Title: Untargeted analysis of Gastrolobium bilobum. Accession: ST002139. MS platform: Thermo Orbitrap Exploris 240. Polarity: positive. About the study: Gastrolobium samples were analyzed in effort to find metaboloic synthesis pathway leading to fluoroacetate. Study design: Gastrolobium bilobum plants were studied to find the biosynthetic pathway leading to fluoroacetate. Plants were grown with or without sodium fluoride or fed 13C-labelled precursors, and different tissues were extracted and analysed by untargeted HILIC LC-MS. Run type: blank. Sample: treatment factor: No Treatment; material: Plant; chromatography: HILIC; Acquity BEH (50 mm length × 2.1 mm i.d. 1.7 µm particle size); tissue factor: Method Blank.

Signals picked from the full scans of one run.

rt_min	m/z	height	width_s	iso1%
0.49	208.1544	5.4e4	4	-
0.50	242.0964	5.3e4	15	-
0.50	208.9183	5.3e4	2	-
0.50	137.1073	4.0e4	2	-
0.50	246.2427	1.0e5	3	-
0.50	151.0965	5.3e4	5	-
0.50	225.1961	3.9e4	1	-
0.50	282.2062	1.3e5	2	-
0.51	82.0525	1.5e6	1	-
0.51	60.0444	1.4e6	1	-
0.51	108.0681	7.3e5	1	-
0.51	66.0338	6.8e5	1	-
0.51	153.1386	5.1e4	2	-
0.51	188.1294	3.8e4	1	-
0.51	88.1120	1.0e6	1	-
0.51	79.0291	7.7e5	1	-
0.51	303.2067	6.0e4	2	-
0.51	61.0396	5.1e5	1	-
0.51	98.0963	8.4e4	1	-
0.51	272.1701	4.7e4	12	-
0.51	88.0756	7.5e5	5	-
0.51	64.0158	5.9e5	1	-
0.51	182.1539	1.4e5	2	-
0.51	289.1770	4.7e4	7	-
0.52	80.0370	1.7e6	1	-
0.52	56.0495	2.0e6	1	-
0.52	170.1539	1.8e6	2	12
0.52	153.1274	1.3e5	1	-
0.52	101.0708	5.8e4	25	-
0.52	276.1958	5.0e4	1	-
0.52	201.9909	8.2e4	2	-
0.52	278.0669	6.3e4	3	-
0.52	100.1120	8.9e5	2	-
0.52	108.0681	6.8e5	1	-
0.52	351.2352	5.5e4	3	-
0.52	61.0396	1.0e6	2	-
0.52	163.1229	4.5e4	3	-
0.53	196.1696	1.6e6	2	12
0.53	102.1276	1.4e6	3	7
0.53	64.0158	6.5e5	2	-
